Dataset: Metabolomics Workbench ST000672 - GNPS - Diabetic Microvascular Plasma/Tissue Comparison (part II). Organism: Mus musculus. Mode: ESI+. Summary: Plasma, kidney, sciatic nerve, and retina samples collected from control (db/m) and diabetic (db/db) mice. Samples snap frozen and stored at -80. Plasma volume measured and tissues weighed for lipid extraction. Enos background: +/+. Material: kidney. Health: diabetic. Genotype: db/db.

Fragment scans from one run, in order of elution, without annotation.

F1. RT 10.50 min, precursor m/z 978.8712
s [above 50% of base peak]	632.5651 633.5679 679.5606 961.8170
m [15-50%]	601.5178 603.5294 631.5577 651.5264 678.5504 681.5739

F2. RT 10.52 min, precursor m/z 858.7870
s [above 50% of base peak]	561.5193
m [15-50%]	585.5174 587.5328 841.7571
w [below 15%]	559.5062 563.5344 573.4813 575.5004 599.4959 601.5109

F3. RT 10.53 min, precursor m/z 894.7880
s [above 50% of base peak]	549.5200 894.7950
w [below 15%]	88.1130 311.2388 551.5016 578.5186 595.5084 609.5266 834.7596 877.7556

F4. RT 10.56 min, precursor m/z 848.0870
s [above 50% of base peak]	548.5037 549.5112 550.4854 561.5208 573.4912 575.5147 576.5070 588.5472 830.7292 830.7618

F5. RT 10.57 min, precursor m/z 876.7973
s [above 50% of base peak]	575.4979 577.5131 603.5287 876.7930
m [15-50%]	579.5263 605.5417 859.7679
w [below 15%]	265.2518 578.9044 579.0908

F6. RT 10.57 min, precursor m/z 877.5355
s [above 50% of base peak]	577.5139 578.5173 603.5299 604.5337
m [15-50%]	575.4998 576.5027 579.5302 580.5327 606.5485 860.7737

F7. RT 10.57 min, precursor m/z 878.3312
s [above 50% of base peak]	577.5153 578.5192 604.5358
m [15-50%]	576.5054 579.5240 580.5350 603.5328 605.5402
w [below 15%]	575.5015 581.5391

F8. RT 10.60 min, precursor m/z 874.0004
s [above 50% of base peak]	574.4898 576.5055
m [15-50%]	573.4855 575.4999 600.5037 601.5156 602.5215 856.7430
w [below 15%]	599.5010 786.6043

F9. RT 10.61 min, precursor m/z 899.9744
s [above 50% of base peak]	600.5031 602.5193 882.7582
m [15-50%]	599.5002 601.5137
w [below 15%]	577.5159 578.5194 604.5335 626.5150 864.7507

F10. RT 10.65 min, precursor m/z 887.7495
s [above 50% of base peak]	887.7480
m [15-50%]	870.7853
w [below 15%]	537.5174 538.5237 539.5268 540.5314 612.5428 613.5430 614.5464 627.5256

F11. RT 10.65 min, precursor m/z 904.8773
s [above 50% of base peak]	603.5277 604.5348 605.5420
m [15-50%]	577.5160 602.5204 606.5517 607.5543 631.5598 887.7927
w [below 15%]	601.5164

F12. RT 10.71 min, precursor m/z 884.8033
s [above 50% of base peak]	537.5207 611.5360 867.7734
m [15-50%]	563.5368 625.5154
w [below 15%]	287.2353 313.2537 585.5215 601.5135 627.5298

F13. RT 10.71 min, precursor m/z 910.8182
s [above 50% of base peak]	563.5352 611.5350 893.7881 910.8123
m [15-50%]	651.5297
w [below 15%]	295.2408 313.2518 561.5211 565.5508 653.5460

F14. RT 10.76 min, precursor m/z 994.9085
s [above 50% of base peak]	909.7845
m [15-50%]	102.1291
w [below 15%]	116.1059 132.1398 603.5337 649.5994 695.5831 912.8000 977.8486 991.6992

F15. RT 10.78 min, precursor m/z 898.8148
s [above 50% of base peak]	551.5388 599.5022 601.5146 881.7718
m [15-50%]	611.5366 625.5323
w [below 15%]	577.5170 579.5322 603.5308 639.5349

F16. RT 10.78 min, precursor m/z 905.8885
s [above 50% of base peak]	603.5295 604.5332 605.5444 606.5480
m [15-50%]	577.5146 578.5174 608.5610 631.5610 632.5645 888.8040

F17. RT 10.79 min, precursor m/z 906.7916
s [above 50% of base peak]	604.5342 605.5395 606.5486 607.5522
m [15-50%]	577.5127 578.5192 579.5225 603.5308 632.5659 633.5695

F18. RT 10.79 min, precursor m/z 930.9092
s [above 50% of base peak]	603.5297 631.5610
m [15-50%]	575.4998 577.5154 605.5444 629.5467 633.5778 657.5771 659.5938 913.8168

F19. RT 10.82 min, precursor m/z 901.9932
s [above 50% of base peak]	602.5190 604.5342
m [15-50%]	601.5166 603.5310 884.7686
w [below 15%]	578.5204 599.4969 600.5062 628.5353 866.7618

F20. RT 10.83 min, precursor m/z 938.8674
s [above 50% of base peak]	592.5729 593.5758 921.8153
m [15-50%]	591.5692 639.5614
w [below 15%]	610.5243 611.5308 638.5575 650.5214 651.5247

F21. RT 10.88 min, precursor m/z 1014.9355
s [above 50% of base peak]	1014.9327
w [below 15%]	88.1136 100.1131 102.1288 639.5671 667.5956 669.6121 841.7468 997.8609 998.0469

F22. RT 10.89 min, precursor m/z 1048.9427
s [above 50% of base peak]	1048.9360
m [15-50%]	551.5004 775.6783
w [below 15%]	523.4703 549.4857 749.6585 777.6895 803.7047 963.8276 1031.9111

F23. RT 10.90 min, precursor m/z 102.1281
s [above 50% of base peak]	102.1297
m [15-50%]	60.0481 60.0847
w [below 15%]	57.0775 58.0684 72.0835 74.0991

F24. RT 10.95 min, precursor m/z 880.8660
s [above 50% of base peak]	579.5325 607.5635
m [15-50%]	551.5028
w [below 15%]	523.4689 535.5082 578.5164 580.5341 581.5369 606.5482 635.5947

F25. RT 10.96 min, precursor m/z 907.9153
s [above 50% of base peak]	578.5200 605.5467 606.5505 607.5630 608.5656 633.5784 634.5818
m [15-50%]	577.5165 579.5320 580.5349

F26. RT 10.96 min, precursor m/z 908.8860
s [above 50% of base peak]	606.5499 607.5543 608.5656 609.5687 634.5812 635.5845
m [15-50%]	578.5192 579.5232 580.5346 605.5474

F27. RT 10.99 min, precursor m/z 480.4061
s [above 50% of base peak]	88.1138
m [15-50%]	89.1171
w [below 15%]	90.1197 445.2123

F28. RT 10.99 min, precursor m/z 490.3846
s [above 50% of base peak]	100.1146 490.3848
m [15-50%]	88.1144
w [below 15%]	83.0873 102.1265 149.0255 403.2217 455.2914

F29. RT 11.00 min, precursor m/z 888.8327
s [above 50% of base peak]	589.5524 591.5684 888.8306
m [15-50%]	565.5547 601.5193 615.5682 871.8087
w [below 15%]	563.5400 587.5382 629.5475

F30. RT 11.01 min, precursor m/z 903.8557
s [above 50% of base peak]	603.5316 604.5358
w [below 15%]	575.5012 601.5164 602.5201 605.5436 606.5472 630.5511 886.7903

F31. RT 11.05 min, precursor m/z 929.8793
s [above 50% of base peak]	629.5477 630.5524 632.5677
m [15-50%]	601.5105 602.5223 603.5303 604.5397 627.5292 631.5640 912.8049

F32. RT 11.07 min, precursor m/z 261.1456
s [above 50% of base peak]	98.9771 160.0018
m [15-50%]	99.9783 139.9999 141.0377 158.9951 159.0335 201.0570 201.0867
w [below 15%]	88.1128

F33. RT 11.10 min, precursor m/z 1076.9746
s [above 50% of base peak]	1076.9702
m [15-50%]	551.5024 803.7024
w [below 15%]	549.4869 577.5199 775.6762 777.6970 991.8483 999.7941 1059.9523

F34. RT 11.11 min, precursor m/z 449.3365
s [above 50% of base peak]	449.3337
m [15-50%]	59.0639
w [below 15%]	88.1093 88.1231 102.1266 246.2229 366.1907

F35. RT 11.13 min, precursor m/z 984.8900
s [above 50% of base peak]	687.6219 984.8850
m [15-50%]	599.4984 967.8608
w [below 15%]	263.2364 601.5140 661.6056 685.6070 689.6370 949.8513

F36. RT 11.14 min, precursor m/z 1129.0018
s [above 50% of base peak]	1129.0013
m [15-50%]	829.7221 855.7373
w [below 15%]	575.4987 577.5159 601.5165 603.5319 827.7059 831.7307 1111.9757

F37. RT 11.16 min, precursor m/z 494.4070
s [above 50% of base peak]	102.1287 494.4062
m [15-50%]	103.1321
w [below 15%]	88.1166 104.1341 364.1784

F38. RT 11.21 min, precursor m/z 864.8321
s [above 50% of base peak]	565.5515 591.5677 864.8260
m [15-50%]	563.5377 577.5152
w [below 15%]	537.5207 579.5308 593.5814 605.5482 847.8102

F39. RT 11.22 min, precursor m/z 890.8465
s [above 50% of base peak]	591.5642 593.5827 890.8372
m [15-50%]	561.5212 589.5522 617.5803
w [below 15%]	563.5332 603.5305 631.5636 873.8226

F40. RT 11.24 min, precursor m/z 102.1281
s [above 50% of base peak]	102.1295
m [15-50%]	60.0480 60.0846
w [below 15%]	53.0063 57.0728 58.0683 59.9000 72.0832 74.0991

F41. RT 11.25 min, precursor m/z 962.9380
s [above 50% of base peak]	662.6147 663.6173
m [15-50%]	576.5059 577.5102 578.5204 604.5358 605.5400 661.6090 688.6294 689.6334

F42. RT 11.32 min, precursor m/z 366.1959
s [above 50% of base peak]	279.0948
m [15-50%]	88.1150 366.1956
w [below 15%]	102.1256 201.0474 283.1548 286.8958 314.9242 324.2038 349.1770

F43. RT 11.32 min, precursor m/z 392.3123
s [above 50% of base peak]	149.0240
m [15-50%]	150.0267
w [below 15%]	57.0739 71.0884 121.0302 167.0335 168.0374 262.1515 279.1621 280.1621

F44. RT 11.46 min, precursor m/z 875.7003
s [above 50% of base peak]	575.4974 576.5044 578.5184 602.5161
m [15-50%]	577.5157 601.5144 604.5353 858.7592 875.6915
w [below 15%]	603.5334

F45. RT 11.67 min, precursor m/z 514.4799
s [above 50% of base peak]	88.1143
m [15-50%]	413.2615
w [below 15%]	102.1309 116.1492 129.1408 223.0972 328.2084 329.2095 413.2764 497.3112

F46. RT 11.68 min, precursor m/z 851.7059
s [above 50% of base peak]	851.7067
m [15-50%]	552.5051 578.5200
w [below 15%]	549.4828 550.4902 551.5016 576.5125 577.5151 580.5333 816.6666

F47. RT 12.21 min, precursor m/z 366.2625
s [above 50% of base peak]	279.0929
m [15-50%]	88.1136 366.2597
w [below 15%]	201.0458

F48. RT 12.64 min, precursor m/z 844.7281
s [above 50% of base peak]	844.7334
m [15-50%]	547.4696 573.4840
w [below 15%]	545.4526 549.4851 571.4696 575.5021 599.4969 786.5990 827.6996

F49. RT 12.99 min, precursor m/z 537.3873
s [above 50% of base peak]	537.3921
w [below 15%]	281.0523 282.0489 327.9658 416.0300 477.2094 493.2809 504.1021 520.1337

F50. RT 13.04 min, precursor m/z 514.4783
s [above 50% of base peak]	88.1135 413.2651 514.4829
w [below 15%]	102.1292 116.1431 329.2095 497.3921 497.4668

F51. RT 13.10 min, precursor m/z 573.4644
s [above 50% of base peak]	573.4667
w [below 15%]	59.0630 84.0823 88.1110 415.2650 453.1886 513.2559 556.2701 556.3367

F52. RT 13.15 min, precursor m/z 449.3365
s [above 50% of base peak]	449.3382
m [15-50%]	59.0634
w [below 15%]	88.1137 102.1289 366.1703 366.2268

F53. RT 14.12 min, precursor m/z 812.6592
s [above 50% of base peak]	627.5314
m [15-50%]	184.0732
w [below 15%]	185.0768 197.0793 341.3044 671.4971 753.4763 769.4726 795.6184 809.9454

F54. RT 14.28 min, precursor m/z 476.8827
s [above 50% of base peak]	88.1140 356.9561
m [15-50%]	59.0621 86.0977 102.1271 416.9651 459.2832

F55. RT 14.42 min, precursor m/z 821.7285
s [above 50% of base peak]	821.7360
m [15-50%]	548.4728 550.4882 734.5629
w [below 15%]	184.0734 522.4597 524.4700 547.4678 549.4853 576.5052

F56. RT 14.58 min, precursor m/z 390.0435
s [above 50% of base peak]	88.1143 329.9622
m [15-50%]	269.9139 271.9387 312.9245 329.8630 329.8879 346.0188 355.2889 357.0723

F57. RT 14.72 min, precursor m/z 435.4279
s [above 50% of base peak]	88.1133 435.4307
m [15-50%]	348.3198 352.1957
w [below 15%]	59.0635 84.0810 89.1161 352.1751 352.2252 417.3269

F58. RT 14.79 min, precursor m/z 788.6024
s [above 50% of base peak]	788.6104
w [below 15%]	184.0727 185.0750 397.2926 398.2921 603.5342 647.4974 729.4972 745.4733

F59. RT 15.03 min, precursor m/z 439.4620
s [above 50% of base peak]	88.1134 439.4629
m [15-50%]	102.1296
w [below 15%]	59.0630 89.1168 338.2047 352.2097 352.3516 352.3666 379.2323

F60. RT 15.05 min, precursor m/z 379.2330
s [above 50% of base peak]	379.2320
m [15-50%]	214.9545 257.0000 258.9619 296.1615 296.1917 300.8854 318.9291
w [below 15%]	254.1465 337.1797
